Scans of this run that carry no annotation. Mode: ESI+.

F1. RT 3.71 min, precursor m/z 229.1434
# m/z, RA
55.054, 194
67.054, 55
83.049, 1000
85.064, 52
95.086, 68
103.039, 23
113.024, 78
113.060, 106
141.091, 160
151.075, 50

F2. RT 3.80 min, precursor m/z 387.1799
# m/z, RA
53.039, 75
65.039, 28
69.034, 58
79.055, 112
91.054, 121
93.070, 109
95.049, 22
103.055, 80
105.070, 1000
119.050, 156
121.065, 99

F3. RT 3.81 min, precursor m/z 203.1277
# m/z, RA
53.002, 28
57.070, 61
59.049, 169
73.028, 34
83.049, 39
87.044, 190
101.060, 756
111.044, 1000
164.032, 28
185.117, 106

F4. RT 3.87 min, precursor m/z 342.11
# m/z, RA
51.023, 45
53.039, 80
65.039, 75
77.038, 26
91.054, 298
95.049, 25
96.081, 41
105.034, 191
125.015, 285
138.994, 71
155.025, 1000
157.023, 162
183.021, 141
214.046, 55
264.080, 23
282.087, 77
324.101, 406
342.113, 610

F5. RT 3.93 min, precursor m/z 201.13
# m/z, RA
56.913, 40
60.913, 37
76.095, 53
92.057, 60
95.122, 37
105.070, 51
106.073, 68
120.089, 62
123.079, 47
124.084, 60
138.853, 44
148.084, 224
159.158, 78
160.161, 363
165.091, 67
166.095, 1000
178.889, 47
184.106, 247

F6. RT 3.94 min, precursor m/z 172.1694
# m/z, RA
51.909, 8
53.002, 14
57.070, 107
60.044, 197
63.921, 7
74.096, 13
116.107, 231
130.159, 154
172.169, 1000

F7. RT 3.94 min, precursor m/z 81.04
# m/z, RA
53.998, 404
54.034, 1000
63.933, 21
65.989, 23
66.952, 25

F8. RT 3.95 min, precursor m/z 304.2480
# m/z, RA
53.003, 56
55.054, 128
69.070, 810
83.085, 33
91.054, 43
111.116, 1000
199.169, 131

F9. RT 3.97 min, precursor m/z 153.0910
# m/z, RA
53.039, 33
55.018, 22
65.970, 30
69.034, 26
79.054, 31
91.054, 156
93.070, 249
95.050, 147
110.060, 46
111.081, 1000
153.092, 127

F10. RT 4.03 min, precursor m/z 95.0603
# m/z, RA
53.998, 1000
54.034, 705
67.029, 22
67.054, 36
68.050, 25
95.060, 187

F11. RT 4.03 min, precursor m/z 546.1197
# m/z, RA
53.039, 37
55.018, 35
65.039, 30
91.054, 222
105.034, 114
109.065, 21
125.015, 449
138.994, 68
152.027, 195
155.025, 1000
183.021, 103
184.052, 387
212.046, 816
322.085, 24
370.085, 246

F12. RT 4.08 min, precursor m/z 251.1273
# m/z, RA
59.050, 365
67.054, 127
79.054, 175
81.070, 146
91.054, 323
93.070, 124
103.054, 52
105.070, 206
117.091, 84
119.049, 146
119.086, 89
121.065, 91
123.117, 90
147.080, 1000
148.089, 136
151.075, 291
193.086, 591
205.121, 347

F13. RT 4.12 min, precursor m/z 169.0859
# m/z, RA
53.039, 22
57.070, 22
67.054, 23
69.034, 453
79.054, 116
81.070, 235
83.049, 37
85.064, 158
94.078, 23
99.080, 136
107.086, 29
109.065, 650
111.044, 1000
123.081, 539
127.075, 690
145.127, 24
151.075, 192
169.085, 966

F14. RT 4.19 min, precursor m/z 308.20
# m/z, RA
51.023, 22
53.039, 195
95.049, 48
98.984, 37
105.045, 22
113.015, 294
122.096, 33
123.100, 27
125.015, 473
134.036, 22
140.026, 92
141.010, 410
152.025, 294
169.004, 346
170.036, 96
182.118, 23
183.121, 26
198.033, 1000

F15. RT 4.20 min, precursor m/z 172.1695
# m/z, RA
53.002, 9
57.070, 85
60.016, 6
60.044, 202
62.929, 10
67.054, 12
74.096, 29
116.107, 193
130.159, 149
161.103, 8
172.169, 1000

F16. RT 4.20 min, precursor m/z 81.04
# m/z, RA
53.039, 29
53.998, 352
54.034, 1000

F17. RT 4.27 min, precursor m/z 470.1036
# m/z, RA
53.039, 147
69.033, 38
113.016, 222
125.015, 1000
140.025, 158
141.010, 352
152.027, 495
169.006, 308
170.036, 70
198.032, 613
262.044, 96
294.091, 38
296.067, 102
308.049, 393
324.062, 115
342.071, 194
360.082, 107
470.106, 252

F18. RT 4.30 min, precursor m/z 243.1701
# m/z, RA
55.054, 45
79.054, 22
81.070, 23
82.065, 55
84.081, 1000
85.040, 32
86.097, 25
91.054, 23
98.097, 30
111.032, 89
114.128, 179
141.102, 33
156.139, 52
160.133, 31
161.097, 21
179.107, 22
225.159, 102
243.169, 227

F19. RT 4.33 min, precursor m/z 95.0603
# m/z, RA
53.998, 1000
54.034, 714
95.060, 155

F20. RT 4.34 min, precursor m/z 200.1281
# m/z, RA
55.054, 337
56.050, 142
67.054, 142
69.070, 412
76.039, 128
91.054, 69
95.086, 453
97.101, 76
112.112, 1000
123.081, 174
125.096, 138
147.080, 130
154.122, 262
158.117, 361
159.158, 266
165.091, 528
183.103, 125
200.127, 178

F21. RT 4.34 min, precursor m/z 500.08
# m/z, RA
51.023, 26
53.039, 278
91.054, 21
95.049, 72
105.045, 21
113.016, 400
125.015, 173
136.021, 60
138.037, 24
141.010, 431
152.027, 20
155.027, 28
156.047, 165
169.005, 250
198.033, 69
278.042, 70
306.034, 98
324.045, 1000

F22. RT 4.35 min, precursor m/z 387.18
# m/z, RA
53.039, 88
65.039, 39
69.033, 62
79.054, 122
91.054, 202
93.070, 98
95.050, 20
103.055, 52
105.070, 1000
119.050, 217
119.086, 40
121.064, 119
175.149, 37

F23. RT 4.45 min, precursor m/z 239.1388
# m/z, RA
67.054, 52
79.054, 41
80.049, 100
82.065, 29
84.081, 218
91.054, 48
94.065, 27
95.086, 36
105.070, 28
106.065, 35
110.060, 29
119.073, 34
134.096, 1000
165.138, 51
191.878, 34
193.135, 145
197.129, 204
239.137, 236

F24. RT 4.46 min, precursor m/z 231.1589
# m/z, RA
53.039, 103
55.055, 223
67.054, 338
69.070, 186
72.081, 282
79.054, 700
81.070, 334
86.097, 235
91.054, 490
93.070, 1000
95.086, 256
107.086, 316
121.101, 365
131.086, 194
135.117, 657
149.096, 496
153.127, 421
195.139, 268

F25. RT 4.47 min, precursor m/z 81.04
# m/z, RA
53.039, 33
53.998, 325
54.034, 1000

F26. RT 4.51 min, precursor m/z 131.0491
# m/z, RA
51.023, 34
53.039, 196
62.929, 123
81.034, 30
95.049, 41
103.054, 1000
107.950, 151
121.967, 49
131.049, 260

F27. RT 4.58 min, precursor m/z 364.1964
# m/z, RA
53.039, 85
55.055, 73
67.054, 122
73.028, 78
79.055, 151
81.070, 130
85.029, 175
91.054, 349
93.070, 664
95.013, 158
95.086, 333
105.070, 125
107.086, 968
135.117, 1000
141.018, 300
153.128, 722
159.028, 62
251.140, 106

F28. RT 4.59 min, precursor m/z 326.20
# m/z, RA
53.039, 37
57.034, 39
60.081, 46
67.054, 30
81.034, 41
84.081, 29
85.029, 1000
109.029, 45
125.015, 22
144.103, 25
165.091, 267
183.101, 302
198.032, 47
267.121, 200
326.198, 244

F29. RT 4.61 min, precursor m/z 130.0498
# m/z, RA
50.990, 24
56.050, 76
84.045, 1000
130.050, 134

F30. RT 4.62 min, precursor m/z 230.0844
# m/z, RA
53.039, 53
81.034, 699
94.042, 28
95.049, 52
97.010, 54
111.044, 209
125.006, 911
126.014, 69
126.092, 50
139.021, 132
185.027, 1000
185.129, 25
230.085, 30

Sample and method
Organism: Homo sapiens
Acquired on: Q Exactive
Preparation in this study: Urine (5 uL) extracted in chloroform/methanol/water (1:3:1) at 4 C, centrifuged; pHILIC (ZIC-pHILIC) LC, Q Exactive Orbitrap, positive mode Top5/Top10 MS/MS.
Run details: method: pHILIC, Q Exactive, positive mode MS/MS; material: urine; extract: chloroform/methanol/water (1:3:1); smoking: NonSmoker; clinical group: resistant hypertension patients
Study: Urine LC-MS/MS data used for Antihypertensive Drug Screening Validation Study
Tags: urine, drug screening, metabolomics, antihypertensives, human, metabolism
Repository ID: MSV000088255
